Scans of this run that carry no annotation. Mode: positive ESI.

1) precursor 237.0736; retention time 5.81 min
#1 84.960 <100>
#2 218.936 <91>
#3 190.942 <60>
#4 204.887 <51>
#5 172.936 <46>
#6 57.071 <37>
#7 230.989 <34>
#8 160.900 <27>
#9 130.883 <27>
#10 193.087 <24>
#11 110.977 <19>
#12 204.976 <16>
#13 127.004 <15>
#14 200.959 <14>
#15 205.028 <13>
#16 237.071 <12>
#17 74.928 <12>
#18 218.994 <11>

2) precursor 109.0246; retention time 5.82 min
#1 109.023 <100>
#2 76.928 <52>
#3 79.014 <34>
#4 99.954 <15>
#5 81.069 <10>
#6 106.955 <8>
#7 80.954 <8>
#8 77.000 <8>
#9 90.905 <8>
#10 84.960 <4>
#11 90.979 <4>
#12 77.093 <3>
#13 95.010 <2>
#14 77.103 <1>

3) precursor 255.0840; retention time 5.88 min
#1 255.084 <100>
#2 236.948 <13>
#3 204.889 <10>
#4 245.915 <9>
#5 209.077 <7>
#6 218.855 <7>
#7 236.915 <6>
#8 222.965 <5>
#9 222.932 <5>
#10 195.095 <4>
#11 222.872 <4>
#12 238.919 <3>
#13 190.905 <3>
#14 236.985 <2>
#15 239.277 <2>
#16 223.094 <2>
#17 141.923 <1>
#18 209.109 <1>

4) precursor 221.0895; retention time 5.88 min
#1 84.959 <100>
#2 139.109 <24>
#3 221.088 <24>
#4 170.940 <23>
#5 184.962 <21>
#6 170.991 <19>
#7 203.060 <15>
#8 157.012 <14>
#9 202.858 <12>
#10 152.902 <10>
#11 202.910 <10>
#12 170.918 <10>
#13 142.981 <8>
#14 140.931 <8>
#15 171.034 <8>
#16 73.029 <7>
#17 88.952 <7>
#18 188.922 <7>

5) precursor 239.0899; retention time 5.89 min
#1 239.091 <100>
#2 206.959 <18>
#3 188.920 <15>
#4 206.885 <10>
#5 206.985 <9>
#6 192.985 <8>
#7 220.957 <7>
#8 210.877 <6>
#9 179.019 <6>
#10 220.935 <6>
#11 142.923 <5>
#12 213.891 <5>
#13 192.966 <4>
#14 230.906 <2>
#15 179.071 <2>
#16 206.928 <2>
#17 202.914 <2>
#18 125.130 <1>

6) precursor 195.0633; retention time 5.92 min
#1 84.960 <100>
#2 142.950 <29>
#3 177.030 <22>
#4 147.019 <16>
#5 144.935 <14>
#6 56.966 <13>
#7 150.947 <10>
#8 144.904 <10>
#9 130.950 <10>
#10 166.868 <8>
#11 118.920 <8>
#12 88.948 <8>
#13 132.971 <7>
#14 116.927 <5>
#15 162.039 <5>
#16 162.929 <5>
#17 145.901 <5>
#18 120.994 <4>

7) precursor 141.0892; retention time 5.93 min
#1 76.928 <100>
#2 122.912 <78>
#3 84.960 <69>
#4 79.015 <67>
#5 122.944 <39>
#6 76.998 <34>
#7 83.087 <23>
#8 79.041 <3>
#9 76.969 <3>

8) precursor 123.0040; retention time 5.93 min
#1 58.953 <100>
#2 90.979 <85>
#3 90.904 <75>
#4 76.996 <41>
#5 60.985 <38>
#6 95.009 <38>
#7 92.992 <32>
#8 118.922 <21>
#9 104.996 <20>
#10 69.007 <14>
#11 78.988 <12>
#12 80.990 <12>
#13 64.999 <12>
#14 103.007 <11>
#15 75.002 <9>
#16 62.982 <7>
#17 76.929 <5>

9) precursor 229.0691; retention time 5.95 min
#1 229.070 <100>
#2 196.945 <20>
#3 167.904 <18>
#4 86.965 <18>
#5 178.928 <18>
#6 176.878 <18>
#7 196.984 <16>
#8 95.069 <13>
#9 180.996 <13>
#10 84.956 <12>
#11 139.989 <11>
#12 211.026 <10>
#13 182.970 <10>
#14 87.079 <9>
#15 210.902 <8>
#16 168.922 <8>
#17 196.853 <7>
#18 56.965 <6>

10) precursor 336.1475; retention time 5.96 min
#1 336.145 <100>
#2 198.147 <28>
#3 160.987 <20>
#4 197.158 <17>
#5 249.860 <17>
#6 281.944 <14>
#7 83.047 <13>
#8 176.164 <12>
#9 253.868 <12>
#10 300.361 <11>
#11 234.074 <11>
#12 299.880 <11>
#13 240.875 <10>
#14 304.144 <9>
#15 300.857 <8>
#16 61.038 <8>
#17 295.312 <8>
#18 132.906 <8>

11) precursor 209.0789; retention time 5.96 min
#1 209.078 <100>
#2 84.958 <53>
#3 134.939 <38>
#4 190.968 <36>
#5 159.908 <35>
#6 145.924 <32>
#7 111.011 <29>
#8 144.938 <27>
#9 86.964 <22>
#10 151.909 <19>
#11 190.939 <17>
#12 176.965 <16>
#13 190.897 <16>
#14 148.964 <13>
#15 110.070 <11>
#16 132.904 <10>
#17 180.923 <10>
#18 86.905 <9>

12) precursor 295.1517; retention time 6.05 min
#1 162.041 <100>
#2 230.956 <12>
#3 88.023 <11>
#4 174.149 <7>
#5 276.907 <7>
#6 226.907 <6>
#7 235.094 <6>
#8 258.963 <6>
#9 258.826 <5>
#10 191.024 <5>
#11 244.966 <5>
#12 245.959 <5>
#13 230.837 <5>
#14 169.045 <4>
#15 231.013 <4>
#16 150.129 <4>
#17 222.907 <4>
#18 212.824 <3>

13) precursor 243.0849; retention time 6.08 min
#1 243.083 <100>
#2 210.957 <8>
#3 137.057 <7>
#4 219.874 <5>
#5 184.979 <5>
#6 183.054 <5>
#7 224.937 <5>
#8 211.020 <4>
#9 196.954 <4>
#10 211.831 <4>
#11 211.064 <4>
#12 210.908 <3>
#13 208.897 <2>
#14 210.831 <2>
#15 209.009 <1>
#16 137.944 <1>
#17 194.187 <1>
#18 232.968 <1>

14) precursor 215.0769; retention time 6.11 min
#1 215.077 <100>
#2 183.051 <70>
#3 182.938 <63>
#4 136.931 <44>
#5 182.963 <16>
#6 100.999 <14>
#7 166.983 <14>
#8 118.921 <12>
#9 181.931 <10>
#10 182.873 <9>
#11 196.934 <9>
#12 182.989 <8>
#13 196.985 <6>
#14 182.904 <6>
#15 197.897 <6>
#16 103.048 <3>
#17 197.038 <3>
#18 167.001 <2>

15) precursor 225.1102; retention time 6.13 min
#1 192.941 <100>
#2 84.960 <60>
#3 160.940 <35>
#4 56.964 <32>
#5 133.902 <24>
#6 170.902 <21>
#7 225.109 <15>
#8 207.060 <14>
#9 84.082 <14>
#10 171.906 <13>
#11 145.013 <11>
#12 192.904 <10>
#13 188.828 <10>
#14 200.997 <10>
#15 90.978 <9>
#16 206.914 <9>
#17 93.012 <9>
#18 149.864 <9>

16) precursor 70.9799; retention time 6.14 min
#1 70.981 <100>
#2 53.040 <30>

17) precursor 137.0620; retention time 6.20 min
#1 118.921 <100>
#2 119.010 <57>
#3 88.998 <50>
#4 106.993 <25>
#5 78.986 <19>
#6 60.985 <15>
#7 72.960 <13>
#8 119.075 <6>
#9 86.962 <4>
#10 96.995 <3>
#11 88.961 <3>

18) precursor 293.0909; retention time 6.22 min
#1 247.086 <100>
#2 203.059 <44>
#3 206.932 <29>
#4 201.897 <28>
#5 228.869 <23>
#6 247.897 <22>
#7 223.835 <21>
#8 260.932 <21>
#9 89.057 <21>
#10 256.948 <20>
#11 224.906 <20>
#12 167.042 <18>
#13 99.043 <18>
#14 107.029 <17>
#15 195.033 <16>
#16 192.877 <16>
#17 197.887 <15>
#18 196.872 <13>

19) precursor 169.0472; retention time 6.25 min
#1 136.930 <100>
#2 118.921 <71>
#3 119.007 <39>
#4 84.959 <29>
#5 90.980 <16>
#6 90.950 <12>
#7 106.997 <10>
#8 138.917 <9>
#9 116.934 <8>
#10 143.002 <5>
#11 123.001 <5>
#12 104.952 <4>

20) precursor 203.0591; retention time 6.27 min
#1 152.979 <100>
#2 138.965 <59>
#3 84.960 <37>
#4 122.968 <37>
#5 56.964 <25>
#6 134.942 <20>
#7 166.996 <20>
#8 170.992 <19>
#9 136.985 <14>
#10 83.014 <12>
#11 74.931 <11>
#12 100.989 <11>
#13 194.858 <10>
#14 128.984 <10>
#15 143.002 <9>
#16 140.978 <7>
#17 58.960 <7>
#18 97.064 <7>

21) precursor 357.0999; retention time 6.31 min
#1 321.123 <100>
#2 277.098 <17>
#3 233.070 <10>
#4 189.044 <5>

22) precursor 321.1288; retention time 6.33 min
#1 321.127 <100>
#2 277.099 <73>
#3 233.068 <66>
#4 189.045 <42>
#5 215.058 <31>
#6 303.144 <16>
#7 145.017 <15>
#8 265.917 <14>
#9 171.035 <12>
#10 82.944 <11>
#11 251.079 <8>
#12 274.820 <8>
#13 178.909 <7>
#14 84.958 <7>
#15 304.142 <6>
#16 284.878 <5>
#17 216.865 <5>
#18 226.893 <5>

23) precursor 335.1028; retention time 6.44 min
#1 303.141 <100>
#2 335.101 <11>
#3 233.070 <8>
#4 317.092 <5>
#5 159.033 <4>
#6 115.006 <3>
#7 266.789 <3>
#8 277.094 <3>
#9 302.896 <2>
#10 153.090 <2>
#11 257.882 <2>

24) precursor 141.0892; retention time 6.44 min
#1 76.999 <100>
#2 141.085 <50>
#3 109.024 <40>
#4 82.941 <34>
#5 74.929 <32>
#6 64.935 <32>
#7 96.927 <28>
#8 76.926 <24>
#9 122.990 <20>
#10 134.940 <17>
#11 90.978 <14>
#12 74.952 <5>
#13 74.964 <2>

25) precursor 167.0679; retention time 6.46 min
#1 136.986 <100>
#2 119.011 <68>
#3 120.953 <67>
#4 135.019 <52>
#5 90.968 <50>
#6 106.974 <46>
#7 68.981 <43>
#8 84.961 <41>
#9 104.947 <38>
#10 122.875 <38>
#11 84.082 <36>
#12 74.934 <35>
#13 121.005 <35>
#14 124.993 <33>
#15 58.960 <28>
#16 102.943 <27>
#17 73.030 <22>
#18 116.931 <21>

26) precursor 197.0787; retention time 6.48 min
#1 146.959 <100>
#2 164.972 <55>
#3 132.903 <44>
#4 150.947 <36>
#5 137.902 <36>
#6 147.037 <35>
#7 153.890 <34>
#8 151.069 <30>
#9 95.085 <27>
#10 132.986 <26>
#11 96.938 <26>
#12 146.932 <24>
#13 84.960 <24>
#14 145.952 <23>
#15 193.865 <21>
#16 152.863 <20>
#17 134.918 <20>
#18 134.957 <18>

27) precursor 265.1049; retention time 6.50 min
#1 265.106 <100>
#2 196.941 <26>
#3 204.909 <24>
#4 131.051 <22>
#5 134.941 <16>
#6 214.950 <13>
#7 219.032 <13>
#8 120.080 <13>
#9 157.895 <13>
#10 136.931 <11>
#11 204.882 <11>
#12 76.930 <11>
#13 210.856 <10>
#14 166.086 <10>
#15 200.925 <10>
#16 210.926 <9>
#17 84.957 <9>
#18 149.053 <8>

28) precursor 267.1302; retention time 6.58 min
#1 89.061 <100>
#2 73.027 <80>
#3 133.085 <44>
#4 209.080 <24>
#5 184.951 <18>
#6 234.953 <18>
#7 102.972 <17>
#8 195.035 <14>
#9 123.041 <13>
#10 249.116 <12>
#11 84.961 <12>
#12 179.103 <11>
#13 234.974 <11>
#14 161.091 <11>
#15 136.933 <11>
#16 203.104 <11>
#17 199.058 <9>
#18 201.249 <5>

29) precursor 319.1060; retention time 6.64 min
#1 287.109 <100>
#2 233.070 <57>
#3 189.046 <26>
#4 145.016 <24>
#5 268.914 <20>
#6 242.924 <17>
#7 254.927 <15>
#8 230.842 <14>
#9 203.975 <14>
#10 255.924 <13>
#11 101.031 <12>
#12 243.837 <12>
#13 282.887 <11>
#14 254.845 <11>
#15 141.094 <11>
#16 214.916 <11>
#17 240.883 <11>
#18 139.076 <11>

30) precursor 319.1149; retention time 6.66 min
#1 286.927 <100>
#2 302.992 <71>
#3 283.003 <57>
#4 300.945 <40>
#5 293.905 <40>
#6 286.885 <37>
#7 291.068 <32>
#8 301.091 <29>
#9 302.913 <26>
#10 287.930 <24>
#11 190.126 <23>
#12 248.967 <23>
#13 159.068 <20>
#14 283.088 <18>
#15 268.940 <15>
#16 285.926 <13>
#17 282.902 <13>
#18 282.972 <11>

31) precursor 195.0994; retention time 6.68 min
#1 84.960 <100>
#2 162.957 <25>
#3 177.032 <21>
#4 89.056 <19>
#5 167.901 <18>
#6 177.981 <16>
#7 176.955 <15>
#8 148.907 <15>
#9 142.950 <13>
#10 158.896 <12>
#11 192.907 <12>
#12 162.904 <12>
#13 135.045 <12>
#14 130.949 <10>
#15 80.949 <10>
#16 195.099 <9>
#17 100.936 <8>
#18 116.932 <8>

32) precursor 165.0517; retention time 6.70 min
#1 103.014 <100>
#2 147.004 <82>
#3 117.029 <61>
#4 132.904 <59>
#5 116.994 <51>
#6 133.022 <49>
#7 88.968 <44>
#8 86.956 <41>
#9 146.960 <40>
#10 102.970 <28>
#11 81.068 <24>
#12 146.935 <23>
#13 101.006 <22>
#14 88.995 <22>
#15 88.979 <21>
#16 137.916 <20>
#17 132.990 <19>
#18 74.932 <18>

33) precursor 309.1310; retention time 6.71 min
#1 309.131 <100>
#2 207.100 <16>
#3 221.118 <16>
#4 234.848 <9>
#5 84.960 <8>
#6 202.986 <6>
#7 234.898 <6>
#8 259.843 <6>
#9 276.955 <6>
#10 247.131 <5>
#11 258.865 <5>
#12 240.885 <4>
#13 216.967 <4>
#14 291.119 <4>
#15 208.141 <4>
#16 111.003 <4>
#17 263.119 <4>
#18 164.072 <4>

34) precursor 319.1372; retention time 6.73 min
#1 287.111 <100>
#2 319.140 <76>
#3 268.918 <24>
#4 268.164 <16>
#5 250.904 <14>
#6 84.047 <14>
#7 218.864 <12>
#8 264.858 <12>
#9 264.920 <11>
#10 282.879 <10>
#11 300.915 <9>
#12 217.101 <8>
#13 242.876 <7>
#14 301.145 <7>
#15 266.904 <7>
#16 241.074 <7>
#17 243.098 <7>
#18 204.886 <7>

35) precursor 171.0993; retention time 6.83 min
#1 122.970 <100>
#2 121.005 <96>
#3 138.963 <58>
#4 90.994 <40>
#5 120.952 <40>
#6 152.979 <28>
#7 73.075 <27>
#8 171.099 <24>
#9 89.958 <24>
#10 85.084 <21>
#11 74.931 <16>
#12 140.978 <16>
#13 104.959 <12>
#14 116.929 <11>
#15 111.913 <10>
#16 105.012 <9>
#17 110.972 <8>
#18 92.945 <8>

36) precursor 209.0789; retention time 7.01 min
#1 172.959 <100>
#2 84.958 <86>
#3 155.894 <61>
#4 146.936 <54>
#5 176.987 <50>
#6 128.962 <44>
#7 176.962 <43>
#8 161.038 <38>
#9 132.990 <27>
#10 209.081 <22>
#11 145.063 <14>
#12 190.944 <11>
#13 158.951 <7>
#14 178.167 <6>
#15 146.969 <3>
#16 173.000 <3>
#17 181.919 <3>

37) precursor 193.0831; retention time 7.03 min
#1 161.021 <100>
#2 174.978 <98>
#3 84.959 <72>
#4 132.989 <52>
#5 190.852 <31>
#6 102.968 <27>
#7 103.013 <25>
#8 166.913 <24>
#9 96.993 <24>
#10 136.073 <19>
#11 88.046 <13>
#12 130.990 <12>
#13 175.006 <11>
#14 85.103 <11>
#15 126.839 <9>
#16 175.048 <3>
#17 131.009 <3>

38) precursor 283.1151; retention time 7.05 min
#1 283.115 <100>
#2 232.901 <35>
#3 81.072 <23>
#4 250.909 <21>
#5 232.948 <21>
#6 152.985 <19>
#7 134.090 <18>
#8 213.853 <18>
#9 218.939 <17>
#10 156.141 <17>
#11 150.087 <16>
#12 202.960 <15>
#13 265.108 <15>
#14 158.888 <15>
#15 265.927 <15>
#16 134.945 <15>
#17 266.171 <14>
#18 160.915 <14>

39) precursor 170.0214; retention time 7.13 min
#1 170.021 <100>
#2 84.959 <15>
#3 153.986 <12>
#4 139.009 <10>
#5 152.033 <9>
#6 130.879 <8>
#7 134.036 <7>
#8 126.929 <6>
#9 106.959 <5>
#10 152.983 <4>
#11 148.953 <3>
#12 154.010 <3>
#13 138.020 <1>
#14 153.016 <1>
#15 154.054 <1>
#16 139.040 <1>

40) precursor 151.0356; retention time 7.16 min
#1 103.015 <100>
#2 133.023 <40>
#3 88.999 <37>
#4 86.957 <34>
#5 119.013 <21>
#6 55.935 <17>
#7 90.978 <16>
#8 116.935 <14>
#9 85.963 <13>
#10 87.954 <13>
#11 104.979 <12>
#12 84.958 <7>
#13 58.954 <7>
#14 100.953 <6>
#15 95.006 <6>
#16 122.993 <6>
#17 141.007 <6>
#18 72.987 <5>

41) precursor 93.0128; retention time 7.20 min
#1 93.012 <100>
#2 75.004 <14>
#3 60.987 <10>
#4 84.960 <7>
#5 60.949 <4>
#6 69.979 <3>
#7 74.931 <3>
#8 60.965 <1>
#9 75.036 <1>

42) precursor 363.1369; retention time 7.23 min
#1 277.097 <100>
#2 233.069 <44>
#3 331.134 <35>
#4 193.086 <15>
#5 236.973 <10>
#6 145.016 <9>
#7 294.919 <9>
#8 349.191 <9>
#9 312.959 <8>
#10 298.883 <7>
#11 215.064 <7>
#12 189.047 <7>
#13 284.851 <6>
#14 274.892 <5>
#15 312.920 <5>
#16 228.069 <5>
#17 308.925 <5>
#18 191.066 <4>

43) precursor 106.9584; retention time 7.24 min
#1 77.017 <100>
#2 74.931 <83>
#3 106.959 <63>
#4 89.019 <42>
#5 59.006 <19>
#6 75.001 <18>
#7 97.957 <15>
#8 84.960 <14>
#9 92.956 <13>
#10 89.041 <13>
#11 78.960 <4>

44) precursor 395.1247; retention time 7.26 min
#1 321.121 <100>
#2 277.096 <15>
#3 233.068 <12>
#4 363.143 <6>
#5 299.356 <5>
#6 395.121 <5>
#7 136.074 <5>
#8 212.085 <4>
#9 313.333 <4>
#10 358.855 <3>
#11 189.039 <3>
#12 323.895 <3>
#13 304.829 <2>
#14 304.805 <2>
#15 317.119 <2>
#16 191.091 <2>

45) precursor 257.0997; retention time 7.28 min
#1 257.101 <100>
#2 199.901 <17>
#3 112.046 <15>
#4 233.857 <13>
#5 134.974 <13>
#6 206.947 <11>
#7 132.995 <7>
#8 213.073 <7>
#9 161.085 <7>
#10 220.956 <3>
#11 206.974 <3>
#12 183.004 <2>
#13 146.884 <2>
#14 145.951 <1>
#15 199.941 <1>
#16 181.207 <1>
#17 207.821 <1>
#18 135.009 <1>

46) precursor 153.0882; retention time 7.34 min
#1 90.992 <100>
#2 120.954 <96>
#3 121.005 <93>
#4 88.955 <63>
#5 135.019 <58>
#6 104.958 <38>
#7 116.932 <31>
#8 115.965 <28>
#9 93.012 <27>
#10 105.012 <24>
#11 89.016 <23>
#12 102.941 <23>
#13 93.033 <23>
#14 122.970 <19>
#15 76.927 <14>
#16 80.993 <9>
#17 92.991 <8>
#18 95.010 <7>

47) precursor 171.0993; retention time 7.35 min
#1 122.968 <100>
#2 120.952 <45>
#3 152.979 <44>
#4 135.018 <35>
#5 121.005 <32>
#6 84.960 <17>
#7 138.967 <16>
#8 136.938 <16>
#9 107.082 <13>
#10 133.022 <10>
#11 74.929 <10>
#12 134.941 <7>
#13 117.928 <7>
#14 90.993 <7>
#15 83.048 <5>
#16 135.923 <3>
#17 116.930 <3>

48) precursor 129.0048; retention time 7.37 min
#1 97.005 <100>
#2 68.981 <47>
#3 109.025 <33>
#4 79.014 <21>
#5 84.960 <20>
#6 76.998 <19>
#7 67.973 <17>
#8 56.941 <14>
#9 55.002 <14>
#10 72.935 <10>
#11 100.954 <10>
#12 55.934 <9>
#13 94.987 <9>
#14 97.957 <8>
#15 118.920 <8>
#16 116.929 <8>
#17 85.022 <7>
#18 96.939 <7>

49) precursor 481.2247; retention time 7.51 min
#1 481.225 <100>
#2 419.206 <36>
#3 435.173 <12>
#4 159.116 <6>
#5 463.216 <6>
#6 437.214 <3>
#7 323.052 <2>
#8 413.831 <2>
#9 420.209 <2>
#10 385.039 <2>
#11 419.307 <2>
#12 382.846 <1>
#13 371.081 <1>
#14 304.065 <1>
#15 274.928 <1>
#16 420.871 <1>
#17 393.200 <1>
#18 439.711 <1>

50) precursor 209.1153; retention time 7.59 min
#1 84.960 <100>
#2 172.958 <87>
#3 129.926 <76>
#4 178.909 <57>
#5 172.937 <52>
#6 118.922 <33>
#7 174.913 <32>
#8 131.027 <31>
#9 138.934 <30>
#10 147.020 <28>
#11 132.961 <28>
#12 162.974 <27>
#13 141.030 <27>
#14 176.962 <19>
#15 138.974 <17>
#16 156.957 <16>
#17 158.973 <16>
#18 190.965 <15>

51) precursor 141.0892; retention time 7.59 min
#1 79.013 <100>
#2 76.929 <79>
#3 76.997 <26>
#4 82.962 <20>
#5 82.980 <19>
#6 100.980 <16>
#7 111.077 <9>
#8 122.913 <9>
#9 80.947 <6>
#10 96.930 <6>
#11 108.951 <4>
#12 132.003 <3>
#13 63.940 <3>
#14 122.998 <3>

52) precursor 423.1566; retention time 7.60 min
#1 391.194 <100>
#2 423.154 <98>
#3 60.044 <5>
#4 145.013 <5>
#5 158.995 <5>
#6 321.112 <4>
#7 233.073 <4>
#8 337.794 <4>
#9 335.137 <4>
#10 366.830 <4>
#11 253.115 <3>
#12 303.115 <3>
#13 392.192 <3>
#14 247.129 <3>
#15 215.091 <3>
#16 400.990 <2>

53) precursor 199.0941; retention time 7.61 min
#1 84.959 <100>
#2 166.960 <86>
#3 150.965 <82>
#4 148.954 <60>
#5 102.943 <40>
#6 199.092 <38>
#7 143.931 <33>
#8 109.104 <29>
#9 163.059 <29>
#10 82.959 <27>
#11 167.057 <22>
#12 180.927 <22>
#13 180.973 <19>
#14 190.924 <18>
#15 98.986 <17>
#16 137.090 <13>
#17 158.909 <12>
#18 105.030 <11>

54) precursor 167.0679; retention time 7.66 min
#1 88.952 <100>
#2 135.022 <87>
#3 120.953 <69>
#4 84.960 <40>
#5 120.978 <21>
#6 136.983 <21>
#7 136.086 <20>
#8 102.934 <19>
#9 77.020 <17>
#10 86.939 <17>
#11 106.973 <15>
#12 111.042 <14>
#13 136.070 <14>
#14 90.966 <14>
#15 104.946 <14>
#16 93.012 <13>
#17 116.929 <13>
#18 105.007 <12>

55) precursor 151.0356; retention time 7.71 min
#1 103.015 <100>
#2 89.000 <36>
#3 133.023 <23>
#4 119.011 <20>
#5 86.963 <18>
#6 132.942 <15>
#7 119.942 <12>
#8 90.979 <9>
#9 118.974 <8>
#10 60.985 <7>
#11 88.005 <6>
#12 56.940 <5>
#13 74.999 <5>
#14 104.010 <5>
#15 105.069 <5>
#16 120.978 <4>
#17 132.902 <4>
#18 62.981 <4>

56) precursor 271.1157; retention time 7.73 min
#1 58.960 <100>
#2 140.924 <87>
#3 83.009 <85>
#4 153.142 <80>
#5 207.071 <77>
#6 252.911 <57>
#7 140.104 <57>
#8 84.958 <54>
#9 253.102 <54>
#10 162.899 <51>
#11 253.037 <42>
#12 93.070 <39>
#13 220.920 <33>
#14 165.024 <32>
#15 227.083 <31>
#16 137.056 <27>
#17 192.938 <22>
#18 256.114 <20>

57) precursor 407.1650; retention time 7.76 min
#1 321.122 <100>
#2 277.095 <41>
#3 375.163 <22>
#4 259.082 <9>
#5 233.069 <9>
#6 189.043 <8>
#7 329.040 <5>
#8 368.742 <4>
#9 343.904 <4>
#10 138.066 <4>
#11 215.057 <3>
#12 267.216 <2>
#13 300.987 <2>
#14 231.081 <2>
#15 372.895 <2>

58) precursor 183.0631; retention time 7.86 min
#1 136.932 <100>
#2 150.925 <95>
#3 130.915 <85>
#4 118.919 <67>
#5 133.024 <51>
#6 150.944 <51>
#7 150.967 <48>
#8 55.020 <43>
#9 117.032 <42>
#10 118.962 <38>
#11 151.076 <37>
#12 160.006 <35>
#13 132.026 <35>
#14 138.914 <23>
#15 108.971 <22>
#16 130.954 <22>
#17 132.982 <20>
#18 139.089 <14>

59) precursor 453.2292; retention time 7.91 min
#1 453.231 <100>
#2 435.221 <23>
#3 421.203 <22>
#4 389.176 <7>
#5 421.165 <5>
#6 356.872 <5>
#7 421.067 <4>
#8 446.841 <4>
#9 86.094 <3>
#10 229.099 <3>
#11 366.821 <3>
#12 407.160 <3>
#13 360.807 <3>
#14 150.934 <2>
#15 422.205 <2>
#16 367.142 <2>
#17 253.101 <2>
#18 398.895 <2>

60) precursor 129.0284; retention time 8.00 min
#1 97.004 <100>
#2 56.942 <20>
#3 84.958 <19>
#4 83.008 <13>
#5 89.027 <9>
#6 79.016 <7>
#7 76.997 <7>
#8 119.964 <7>
#9 68.983 <7>
#10 84.046 <6>
#11 74.928 <6>
#12 85.025 <5>

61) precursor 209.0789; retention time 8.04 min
#1 191.068 <100>
#2 84.961 <43>
#3 68.981 <43>
#4 191.020 <35>
#5 164.942 <34>
#6 70.978 <29>
#7 120.986 <28>
#8 172.932 <21>
#9 191.944 <20>
#10 176.962 <18>
#11 143.029 <16>
#12 128.966 <16>
#13 112.992 <12>
#14 172.956 <12>
#15 158.952 <12>
#16 132.995 <12>
#17 130.958 <10>
#18 190.939 <8>

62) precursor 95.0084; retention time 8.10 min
#1 95.009 <100>
#2 92.994 <23>
#3 76.924 <6>
#4 76.997 <6>
#5 62.981 <2>
#6 93.028 <1>
#7 76.951 <1>

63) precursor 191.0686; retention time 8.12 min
#1 172.934 <100>
#2 84.960 <73>
#3 144.990 <35>
#4 183.099 <31>
#5 98.988 <25>
#6 167.915 <25>
#7 126.967 <18>
#8 145.016 <17>
#9 140.924 <17>
#10 120.999 <16>
#11 163.014 <16>
#12 56.965 <15>
#13 140.963 <15>
#14 160.909 <13>
#15 124.928 <12>
#16 154.973 <7>
#17 113.005 <6>
#18 117.874 <6>

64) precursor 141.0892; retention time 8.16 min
#1 141.088 <100>
#2 108.954 <32>
#3 109.024 <30>
#4 122.947 <13>
#5 131.940 <11>
#6 77.000 <11>
#7 124.964 <8>
#8 76.928 <7>
#9 109.948 <6>
#10 123.003 <6>
#11 95.084 <6>
#12 79.011 <5>
#13 99.080 <3>
#14 77.036 <1>

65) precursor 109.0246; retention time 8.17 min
#1 109.024 <100>
#2 79.014 <46>
#3 76.928 <26>
#4 101.962 <5>
#5 79.105 <1>

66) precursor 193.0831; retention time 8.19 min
#1 193.083 <100>
#2 161.018 <12>
#3 84.960 <11>
#4 174.993 <7>
#5 101.949 <7>
#6 146.976 <6>
#7 160.985 <6>
#8 129.013 <5>
#9 128.965 <4>
#10 169.916 <4>
#11 174.973 <4>
#12 165.038 <4>
#13 175.043 <3>
#14 182.905 <1>
#15 88.997 <1>

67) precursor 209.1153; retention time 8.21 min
#1 84.960 <100>
#2 209.113 <87>
#3 176.964 <82>
#4 158.953 <78>
#5 136.930 <70>
#6 159.023 <49>
#7 53.040 <49>
#8 200.890 <38>
#9 190.935 <37>
#10 172.966 <32>
#11 164.941 <31>
#12 79.052 <24>
#13 151.877 <22>
#14 146.926 <21>
#15 146.958 <21>
#16 191.067 <20>
#17 177.027 <15>
#18 160.936 <14>

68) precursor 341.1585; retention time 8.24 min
#1 341.160 <100>
#2 253.143 <82>
#3 197.078 <68>
#4 59.048 <37>
#5 244.889 <33>
#6 229.034 <28>
#7 133.085 <25>
#8 82.944 <22>
#9 296.143 <21>
#10 89.060 <21>
#11 111.003 <17>
#12 305.149 <16>
#13 323.144 <16>
#14 238.099 <16>
#15 295.089 <15>
#16 248.959 <15>
#17 260.949 <15>
#18 181.079 <13>

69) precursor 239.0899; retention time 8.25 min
#1 239.088 <100>
#2 107.046 <31>
#3 168.089 <26>
#4 186.993 <25>
#5 192.962 <19>
#6 68.983 <19>
#7 97.102 <18>
#8 178.881 <17>
#9 209.010 <16>
#10 175.050 <16>
#11 84.959 <13>
#12 170.985 <13>
#13 162.891 <12>
#14 193.078 <11>
#15 188.946 <11>
#16 146.957 <9>
#17 220.917 <8>
#18 164.979 <8>

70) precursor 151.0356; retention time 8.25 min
#1 103.014 <100>
#2 133.024 <46>
#3 84.960 <22>
#4 86.960 <20>
#5 89.000 <14>
#6 73.002 <14>
#7 83.006 <10>
#8 100.955 <10>
#9 74.931 <9>
#10 97.994 <9>
#11 62.989 <9>
#12 102.015 <8>
#13 74.991 <8>
#14 75.001 <8>
#15 119.009 <7>
#16 60.987 <7>
#17 90.902 <6>
#18 121.012 <6>

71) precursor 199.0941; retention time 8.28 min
#1 84.960 <100>
#2 120.953 <42>
#3 166.958 <37>
#4 150.961 <30>
#5 181.013 <30>
#6 199.093 <26>
#7 124.937 <26>
#8 135.019 <24>
#9 154.953 <23>
#10 105.009 <22>
#11 56.965 <21>
#12 138.964 <18>
#13 152.901 <15>
#14 147.079 <14>
#15 150.995 <14>
#16 112.031 <13>
#17 134.938 <12>
#18 133.932 <12>

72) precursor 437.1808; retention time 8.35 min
#1 437.183 <100>
#2 314.188 <25>
#3 327.850 <16>
#4 235.125 <14>
#5 316.978 <12>
#6 309.102 <11>
#7 120.953 <11>
#8 67.015 <10>
#9 253.038 <10>
#10 273.094 <9>
#11 111.040 <9>
#12 319.838 <8>
#13 409.176 <7>
#14 324.157 <7>
#15 229.014 <7>
#16 174.879 <6>
#17 267.011 <6>
#18 373.071 <6>

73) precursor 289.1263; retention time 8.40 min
#1 289.126 <100>
#2 261.092 <17>
#3 217.106 <12>
#4 97.022 <3>
#5 99.043 <3>
#6 238.922 <2>
#7 166.024 <2>
#8 53.000 <1>
#9 154.937 <1>

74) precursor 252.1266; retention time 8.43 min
#1 233.954 <100>
#2 187.940 <87>
#3 85.962 <86>
#4 195.061 <81>
#5 173.949 <68>
#6 149.909 <56>
#7 188.910 <55>
#8 149.952 <46>
#9 163.060 <42>
#10 103.015 <42>
#11 219.081 <41>
#12 208.909 <29>
#13 84.959 <21>
#14 244.788 <17>
#15 74.058 <13>
#16 233.984 <11>
#17 220.094 <10>
#18 235.791 <7>

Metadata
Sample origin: Mus musculus
MS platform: 6545 Q-TOF LC/MS
Latitude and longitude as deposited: 40.00 N, 83.02 W
Treatment: ARDS, engineered EVs (IL4)
Material: bronchoalveolar lavage fluid
Extract: chloroform-methanol-water (1:3:1)
Health: ARDS
Project: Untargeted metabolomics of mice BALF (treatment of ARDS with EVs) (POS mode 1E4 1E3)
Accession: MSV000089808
